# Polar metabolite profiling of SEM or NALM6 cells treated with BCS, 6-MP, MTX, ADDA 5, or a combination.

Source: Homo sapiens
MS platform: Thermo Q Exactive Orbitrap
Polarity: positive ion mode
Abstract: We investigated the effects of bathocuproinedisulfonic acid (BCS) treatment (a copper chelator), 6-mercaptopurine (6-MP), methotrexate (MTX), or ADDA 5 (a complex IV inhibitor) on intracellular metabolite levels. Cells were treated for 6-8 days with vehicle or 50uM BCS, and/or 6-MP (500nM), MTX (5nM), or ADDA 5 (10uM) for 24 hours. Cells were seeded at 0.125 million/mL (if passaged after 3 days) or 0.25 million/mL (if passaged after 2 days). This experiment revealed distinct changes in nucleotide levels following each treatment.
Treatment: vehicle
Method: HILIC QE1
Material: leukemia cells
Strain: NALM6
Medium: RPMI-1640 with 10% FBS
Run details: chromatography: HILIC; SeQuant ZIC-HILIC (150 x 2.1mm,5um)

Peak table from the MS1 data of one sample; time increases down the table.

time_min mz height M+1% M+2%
12.86 312.126 3.2e4 - -
12.86 230.027 3.1e4 - -
12.86 367.005 3.1e4 - -
12.97 98.071 5.9e5 - -
13.00 125.084 2.6e5 - -
13.00 85.076 5.8e4 - -
13.00 621.151 4.8e4 - -
13.02 83.060 3.5e5 5 -
13.05 347.072 6.7e4 - -
13.05 72.081 4.9e4 - -
13.05 440.943 3.0e4 - -
13.11 98.071 5.5e5 - -
13.13 136.062 6.5e5 - -
13.13 119.089 1.5e5 - -
13.13 508.002 3.8e4 - -
13.13 462.361 3.3e4 - -
13.13 615.032 3.2e4 - -
13.13 536.007 3.2e4 - -
13.19 124.050 4.6e4 - -
13.22 304.066 6.4e5 11 -
13.22 360.032 5.9e5 - -
13.22 276.071 2.5e5 13 -
13.22 194.044 2.3e5 13 -
13.22 366.040 2.0e5 - -
13.22 212.055 1.9e5 - -
13.22 246.181 1.4e5 14 -
13.22 166.050 5.8e4 - -
13.22 240.050 4.9e4 - -
13.24 367.134 3.9e5 15 -
13.24 75.055 2.3e5 - -
13.24 84.044 6.6e4 - -
13.24 154.123 4.9e4 - -
13.24 382.014 3.6e4 - -
13.24 362.030 3.3e4 - -
13.27 88.076 1.6e5 - -
13.27 380.130 5.9e4 - -
13.27 344.036 3.3e4 - -
13.30 125.090 7.8e5 - -
13.30 665.128 6.9e5 28 6
13.30 147.113 4.4e5 6 -
13.30 286.055 1.6e5 - -
13.30 258.060 1.2e5 - -
13.30 130.086 1.1e5 - -
13.30 361.036 8.3e4 - -
13.30 687.110 6.6e4 - -
13.30 388.022 5.9e4 - -
13.30 476.196 4.3e4 - -
13.30 367.044 3.1e4 - -
13.30 138.018 3.0e4 - -
13.33 137.103 6.3e5 - -
13.33 176.034 3.4e4 - -
13.33 136.100 3.4e4 - -
13.33 338.071 3.1e4 - -
13.41 100.063 3.0e5 - -
13.41 72.068 7.6e4 - -
13.44 99.079 3.7e5 - -
13.44 74.060 6.7e4 - -
13.44 119.085 6.3e4 - -
13.44 81.045 4.4e4 - -
13.44 714.808 4.0e4 - -
13.46 98.071 5.4e5 - -
13.46 734.981 7.1e4 39 -
13.52 124.050 3.6e4 - -
13.68 75.055 7.7e5 - -
13.68 147.113 1.6e5 - -
13.68 366.066 8.5e4 - -
13.68 196.016 6.4e4 - -
13.68 181.090 6.1e4 - -
13.68 145.170 4.0e4 - -
13.68 237.169 3.1e4 - -
13.68 145.133 3.1e4 - -
13.74 124.081 1.6e5 - -
13.74 126.093 9.4e4 - -
13.74 97.039 3.6e4 - -
13.76 99.079 7.5e5 - -
13.76 147.076 2.1e5 - -
13.76 153.077 1.2e5 - -
13.76 179.093 7.5e4 - -
13.76 557.994 5.0e4 - -
13.79 203.102 1.1e5 - -
13.79 175.108 8.6e4 - -
13.79 558.986 6.0e4 - -
13.79 157.108 5.6e4 - -
13.79 175.132 4.7e4 - -
13.79 224.055 3.5e4 - -
13.79 242.066 3.4e4 - -
13.79 123.080 3.2e4 - -
13.79 185.184 3.1e4 - -
13.79 121.028 3.0e4 - -
13.79 154.044 3.0e4 - -
13.82 125.084 5.1e5 - -
13.82 119.085 1.6e5 - -
13.82 140.082 9.3e4 - -
13.82 81.045 8.7e4 - -
13.82 124.049 6.8e4 - -
13.82 166.108 4.3e4 - -
13.82 159.095 3.3e4 - -
13.82 119.081 3.3e4 - -
13.85 99.079 6.8e5 - -
13.85 83.060 6.6e5 5 -
13.85 124.082 3.9e5 - -
13.85 124.083 2.9e5 - -
13.85 114.066 2.2e5 - -
13.85 124.093 1.8e5 - -
13.85 154.990 1.1e5 - -
13.85 124.051 8.9e4 - -
13.85 175.129 8.6e4 - -
13.85 126.066 5.8e4 - -
13.85 185.117 5.6e4 - -
13.85 191.113 3.4e4 - -
13.87 101.071 2.8e5 - -
13.87 132.102 5.3e4 - -
13.87 88.021 3.7e4 - -
13.90 113.107 6.3e5 - -
13.90 111.091 5.3e5 - -
13.90 176.116 4.9e5 - -
13.90 184.124 4.1e5 - -
13.90 197.100 3.9e5 - -
13.90 176.139 2.6e5 - -
13.90 102.128 2.5e5 - -
13.90 116.070 2.3e5 - -
13.90 120.065 2.3e5 - -
13.90 72.081 2.3e5 - -
13.90 100.112 1.9e5 - -
13.90 115.123 1.5e5 - -
13.90 184.130 1.5e5 - -
13.90 219.082 1.4e5 - -
13.90 130.097 1.4e5 - -
13.90 172.133 1.3e5 - -
13.90 89.107 1.2e5 - -
13.90 88.112 1.1e5 - -
13.90 286.248 8.7e4 - -
13.90 143.154 8.6e4 - -
13.90 70.065 7.7e4 - -
13.90 104.107 7.1e4 - -
13.90 191.164 6.8e4 - -
13.90 117.113 5.9e4 - -
13.90 95.060 5.7e4 - -
13.90 178.108 5.5e4 - -
13.90 193.143 5.4e4 - -
13.90 112.087 4.8e4 - -
13.90 187.131 4.8e4 - -
13.90 166.013 4.6e4 - -
13.90 100.076 4.4e4 - -
13.90 98.096 4.1e4 - -
13.90 118.122 3.7e4 - -
13.90 128.107 3.4e4 - -
13.90 186.039 3.3e4 - -
13.90 155.106 3.2e4 - -
13.93 158.092 3.8e5 - -
13.93 119.085 1.7e5 - -
13.93 207.109 1.4e5 - -
13.93 138.105 9.6e4 - -
13.93 185.118 8.1e4 - -
13.93 122.084 5.5e4 - -
13.93 253.096 5.0e4 - -
13.93 175.056 4.5e4 - -
13.93 279.101 4.3e4 - -
13.93 409.072 4.3e4 - -
13.93 195.135 3.7e4 - -
13.93 175.103 3.2e4 - -
13.96 124.090 2.2e5 - -
13.96 167.103 9.6e4 - -
13.96 124.123 8.6e4 - -
13.96 124.096 8.4e4 - -
13.96 185.135 7.3e4 - -
13.96 126.093 6.9e4 - -
13.96 185.134 3.9e4 - -
13.96 229.091 3.9e4 - -
13.96 124.098 3.3e4 - -
13.98 125.084 3.8e5 - -
13.98 196.119 8.8e4 - -
13.98 204.086 3.9e4 - -
13.98 183.040 3.2e4 - -
13.98 123.080 3.0e4 - -
14.04 428.036 5.0e4 - -
14.07 125.084 4.3e5 - -
14.07 124.091 2.8e5 - -
14.07 124.094 9.3e4 - -
14.07 111.066 6.8e4 - -
14.07 126.093 5.8e4 - -
14.09 149.082 4.5e4 - -
14.12 100.039 3.8e4 - -
14.17 119.085 1.7e5 - -
14.17 138.066 1.1e5 - -
14.17 710.077 6.1e4 - -
14.17 723.974 6.0e4 - -
14.17 216.086 4.8e4 - -
14.17 125.107 4.3e4 - -
14.17 136.075 3.8e4 - -
14.17 224.055 3.6e4 - -
14.17 140.070 3.2e4 - -
14.17 165.073 3.1e4 - -
14.17 252.105 3.0e4 - -
14.20 158.986 3.3e4 - -
14.23 152.082 3.5e4 - -
14.26 85.040 1.8e5 - -
14.26 172.024 5.4e4 - -
14.26 142.948 5.0e4 - -
14.26 189.196 4.9e4 - -
